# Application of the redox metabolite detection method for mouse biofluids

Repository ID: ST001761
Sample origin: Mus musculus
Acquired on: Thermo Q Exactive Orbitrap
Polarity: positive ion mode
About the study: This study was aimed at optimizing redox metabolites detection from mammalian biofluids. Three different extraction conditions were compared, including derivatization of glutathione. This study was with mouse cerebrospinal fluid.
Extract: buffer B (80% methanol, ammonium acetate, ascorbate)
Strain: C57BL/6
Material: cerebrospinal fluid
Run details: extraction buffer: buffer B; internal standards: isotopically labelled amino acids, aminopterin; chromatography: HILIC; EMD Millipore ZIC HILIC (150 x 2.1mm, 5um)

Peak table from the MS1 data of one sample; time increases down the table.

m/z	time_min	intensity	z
139.050	18.61	4.1e4	-
375.902	18.61	3.3e4	-
181.122	18.61	2.8e4	-
98.096	18.61	2.8e4	-
127.112	18.61	2.7e4	-
173.117	18.61	2.7e4	-
111.055	18.61	2.5e4	-
223.096	18.61	2.5e4	-
201.160	18.61	2.1e4	-
185.092	18.61	2.1e4	-
112.095	18.61	1.8e4	-
199.133	18.61	1.8e4	-
187.945	18.61	1.8e4	-
155.081	18.61	1.6e4	-
165.138	18.61	1.4e4	-
98.984	18.63	3.3e4	-
230.175	18.63	2.1e4	-
164.128	18.63	1.7e4	-
200.172	18.63	1.6e4	-
118.068	18.66	2.9e4	-
116.016	18.66	1.6e4	-
512.415	18.66	1.4e4	-
335.906	18.68	1.8e4	-
288.195	18.68	1.8e4	-
152.070	18.68	1.5e4	-
237.169	18.71	2.0e4	-
155.047	18.71	1.7e4	-
314.146	18.73	1.5e4	-
247.226	18.73	1.5e4	-
139.018	18.76	6.6e4	-
376.899	18.76	2.2e4	-
87.044	18.76	1.9e4	-
415.210	18.76	1.9e4	-
460.822	18.76	1.8e4	-
113.071	18.76	1.8e4	-
98.984	18.78	3.6e4	-
464.143	18.78	3.3e4	-
181.939	18.78	1.6e4	-
526.430	18.78	1.5e4	-
570.456	18.78	1.4e4	-
